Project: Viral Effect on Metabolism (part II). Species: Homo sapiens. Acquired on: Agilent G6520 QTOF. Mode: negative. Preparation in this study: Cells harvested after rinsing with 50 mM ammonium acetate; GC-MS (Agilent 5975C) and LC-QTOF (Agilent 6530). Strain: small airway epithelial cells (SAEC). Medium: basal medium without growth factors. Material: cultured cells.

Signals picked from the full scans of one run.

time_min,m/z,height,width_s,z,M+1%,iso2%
26.80,574.314,1.1e3,35,-,-,-
26.80,466.308,1.1e3,28,-,-,-
26.80,485.340,1.0e3,4,-,-,-
26.82,475.301,2.8e3,89,-,-,-
26.82,635.362,2.0e3,40,-,-,-
26.82,287.222,2.0e3,43,-,-,-
26.82,451.306,1.7e3,15,-,-,-
26.82,665.329,1.3e3,11,-,-,-
26.82,470.253,1.3e3,17,-,-,-
26.82,514.300,1.1e3,13,-,-,-
26.82,539.315,1.0e3,13,-,-,-
26.83,304.171,3.0e3,60,-,-,-
26.83,592.332,2.7e3,59,1,55,-
26.83,301.236,2.1e3,40,-,-,-
26.83,566.314,1.8e3,53,-,-,-
26.83,775.435,1.5e3,41,-,-,-
26.83,263.039,1.5e3,8,-,-,-
26.83,278.154,1.5e3,36,-,-,-
26.83,389.267,1.3e3,17,-,-,-
26.83,337.236,1.3e3,5,-,-,-
26.83,375.182,1.3e3,19,-,-,-
26.83,537.332,1.2e3,22,-,-,-
26.83,699.430,1.2e3,16,-,-,-
26.83,438.966,1.2e3,14,-,-,-
26.83,647.361,1.1e3,21,-,-,-
26.85,755.457,2.8e3,82,-,-,-
26.85,423.276,2.7e3,50,-,-,-
26.85,565.324,2.7e3,51,-,-,-
26.85,489.286,2.6e3,9,-,-,-
26.85,415.276,2.0e3,43,-,-,-
26.85,392.245,1.7e3,17,-,-,-
26.85,564.344,1.6e3,107,-,-,-
26.85,478.314,1.4e3,11,-,-,-
26.85,505.279,1.1e3,10,-,-,-
26.87,489.292,2.8e3,62,-,-,-
26.87,608.383,2.8e3,82,-,-,-
26.87,419.273,2.8e3,36,-,-,-
26.87,192.070,2.5e3,132,-,-,-
26.87,601.351,2.0e3,20,-,-,-
26.87,436.283,1.9e3,23,-,-,-
26.87,261.128,1.9e3,30,-,-,-
26.87,474.280,1.7e3,32,-,-,-
26.87,495.290,1.6e3,13,-,-,-
26.87,515.287,1.6e3,19,-,-,-
26.87,517.289,1.6e3,8,-,-,-
26.87,650.418,1.4e3,21,-,-,-
26.87,488.291,1.4e3,10,-,-,-
26.87,627.363,1.3e3,42,1,52,-
26.87,1088.017,1.3e3,6,2,83,-
26.87,491.289,1.3e3,12,-,-,-
26.87,611.339,1.3e3,14,-,-,-
26.87,652.381,1.0e3,27,-,-,-
26.87,759.400,1.0e3,36,-,-,-
26.88,448.268,2.9e3,166,-,-,-
26.88,625.395,2.3e3,29,-,-,-
26.88,757.429,1.6e3,51,-,-,-
26.88,1088.112,1.2e3,7,-,-,-
26.88,1088.423,1.2e3,9,-,-,-
26.88,623.349,1.2e3,22,-,-,-
26.88,287.045,1.1e3,15,-,-,-
26.90,347.212,2.6e3,67,-,-,-
26.90,499.283,2.3e3,19,-,-,-
26.90,406.248,2.2e3,51,-,-,-
26.90,460.307,2.2e3,36,-,-,-
26.90,462.291,2.0e3,21,-,-,-
26.90,497.282,1.8e3,20,-,-,-
26.90,236.178,1.7e3,19,-,-,-
26.90,538.327,1.7e3,60,-,-,-
26.90,225.078,1.6e3,12,-,-,-
26.90,637.357,1.5e3,15,1,60,-
26.90,337.232,1.4e3,5,-,-,-
26.90,366.229,1.1e3,12,-,-,-
26.90,471.276,1.1e3,35,-,-,-
26.90,502.253,1.0e3,12,-,-,-
26.90,488.963,1.0e3,20,-,-,-
26.92,624.406,2.6e3,42,-,-,-
26.92,457.287,1.7e3,51,-,-,-
26.92,392.242,1.7e3,21,-,-,-
26.92,1120.024,1.6e3,10,-,-,-
26.92,1120.136,1.6e3,9,-,-,-
26.92,1120.243,1.6e3,10,-,-,-
26.92,492.327,1.4e3,5,-,-,-
26.92,503.291,1.4e3,4,-,-,-
26.92,513.285,1.4e3,33,-,-,-
26.92,291.215,1.3e3,62,-,-,-
26.92,303.218,1.2e3,16,-,-,-
26.92,443.282,1.1e3,15,-,-,-
26.92,493.316,1.1e3,8,-,-,-
26.92,504.314,1.1e3,11,-,-,-
26.92,359.197,1.1e3,23,-,-,-
26.93,404.233,2.1e3,88,-,-,-
26.93,490.302,1.9e3,9,-,-,-
26.93,515.279,1.6e3,22,-,-,-
26.93,478.319,1.6e3,8,-,-,-
26.93,563.355,1.6e3,47,-,-,-
26.93,430.250,1.3e3,57,-,-,-
26.93,623.361,1.2e3,7,-,-,-
26.93,444.255,1.2e3,60,-,-,-
26.95,487.283,2.8e3,64,-,-,-
26.95,494.969,2.4e3,11,-,-,-
26.95,199.171,1.8e3,27,-,-,-
26.95,451.313,1.8e3,8,-,-,-
26.95,665.336,1.5e3,23,-,-,-
26.95,517.287,1.5e3,22,-,-,-
26.95,571.247,1.3e3,9,-,-,-
26.95,263.105,1.3e3,27,-,-,-
26.95,294.984,1.2e3,41,-,-,-
26.95,603.352,1.2e3,14,-,-,-
26.95,538.960,1.1e3,12,-,-,-
26.97,544.965,2.8e3,9,-,-,-
26.97,590.331,1.2e3,8,-,-,-
26.97,481.298,1.1e3,16,-,-,-
26.98,644.959,2.8e3,18,-,-,-
26.98,480.970,2.3e3,10,-,-,-
26.98,445.288,2.2e3,39,-,-,-
26.98,530.966,2.1e3,9,-,-,-
26.98,590.339,1.1e3,34,-,-,-
27.00,477.329,2.4e3,40,-,-,-
27.00,254.023,2.2e3,108,-,-,-
27.00,286.098,1.7e3,16,-,-,-
27.00,617.366,1.3e3,24,-,-,-
27.00,279.233,1.1e3,15,-,-,-
27.00,349.193,1.0e3,15,-,-,-
27.02,431.276,1.5e3,10,-,-,-
27.02,621.355,1.5e3,65,-,-,-
27.02,485.274,1.4e3,31,-,-,-
27.02,437.269,1.4e3,18,-,-,-
27.02,502.347,1.3e3,13,-,-,-
27.02,650.418,1.3e3,29,-,-,-
27.02,401.288,1.1e3,8,-,-,-
27.02,271.227,1.1e3,29,-,-,-
27.03,291.102,2.6e3,112,-,-,-
27.03,369.104,1.7e3,59,-,-,-
27.03,488.293,1.4e3,6,-,-,-
27.03,334.147,1.4e3,11,-,-,-
27.03,439.111,1.1e3,9,-,-,-
27.03,428.266,1.1e3,47,-,-,-
27.05,420.263,1.7e3,34,-,-,-
27.05,211.065,1.4e3,22,-,-,-
27.05,663.351,1.4e3,33,1,69,-
27.05,580.964,1.3e3,15,-,-,-
27.05,603.346,1.3e3,75,-,-,-
27.05,650.407,1.2e3,15,-,-,-
27.05,548.295,1.1e3,15,-,-,-
27.07,311.171,2.1e3,7,-,-,-
27.07,297.152,2.0e3,17,-,-,-
27.07,318.149,1.9e3,202,-,-,-
27.07,253.218,1.9e3,73,-,-,-
27.07,235.112,1.4e3,30,-,-,-
27.07,548.291,1.2e3,31,-,-,-
27.07,493.312,1.1e3,20,-,-,-
27.07,248.176,1.0e3,39,-,-,-
27.08,464.294,1.7e3,25,-,-,-
27.08,263.106,1.4e3,18,-,-,-
27.08,269.247,1.2e3,58,-,-,-
27.08,540.303,1.1e3,55,-,-,-
27.08,699.426,1.1e3,55,-,-,-
27.08,176.933,1.1e3,10,-,-,-
27.08,224.166,1.1e3,52,-,-,-
27.10,325.186,1.4e3,37,-,-,-
27.10,272.034,1.2e3,45,-,-,-
27.10,397.143,1.1e3,25,-,-,-
27.10,132.013,1.1e3,206,-,-,-
27.12,178.985,1.6e3,37,-,-,-
27.12,225.073,1.6e3,6,-,-,-
27.12,194.980,1.5e3,30,-,-,-
27.12,436.278,1.4e3,10,-,-,-
27.12,497.276,1.2e3,15,-,-,-
27.13,446.275,1.6e3,16,-,-,-
27.13,537.336,1.2e3,30,-,-,-
27.15,220.066,2.5e3,155,-,-,-
27.15,311.168,1.5e3,19,-,-,-
27.15,287.047,1.2e3,112,-,-,-
27.15,472.263,1.1e3,8,-,-,-
27.17,255.024,2.1e3,14,-,-,-
27.17,261.127,1.9e3,31,-,-,-
27.17,268.155,1.4e3,32,-,-,-
27.17,388.134,1.1e3,34,-,-,-
27.17,234.050,1.0e3,9,-,-,-
27.18,462.284,1.7e3,7,-,-,-
27.18,515.289,1.4e3,31,-,-,-
27.18,617.361,1.2e3,19,-,-,-
27.20,470.256,1.6e3,63,-,-,-
27.20,625.392,1.6e3,11,-,-,-
27.22,195.036,1.7e3,60,-,-,-
27.23,583.344,2.4e3,36,-,-,-
27.23,345.001,2.2e3,7,-,-,-
27.23,460.303,1.8e3,15,-,-,-
27.23,178.985,1.5e3,80,-,-,-
27.23,477.320,1.4e3,14,-,-,-
27.23,289.121,1.4e3,7,-,-,-
27.25,262.075,2.2e3,300,-,-,-
27.27,383.122,1.7e3,65,-,-,-
27.27,225.079,1.4e3,6,-,-,-
27.27,431.266,1.2e3,11,-,-,-
27.27,470.250,1.1e3,8,-,-,-
27.28,517.280,1.2e3,17,-,-,-
27.28,176.929,1.1e3,6,-,-,-
27.30,365.231,2.4e3,48,-,-,-
27.30,474.277,1.9e3,22,-,-,-
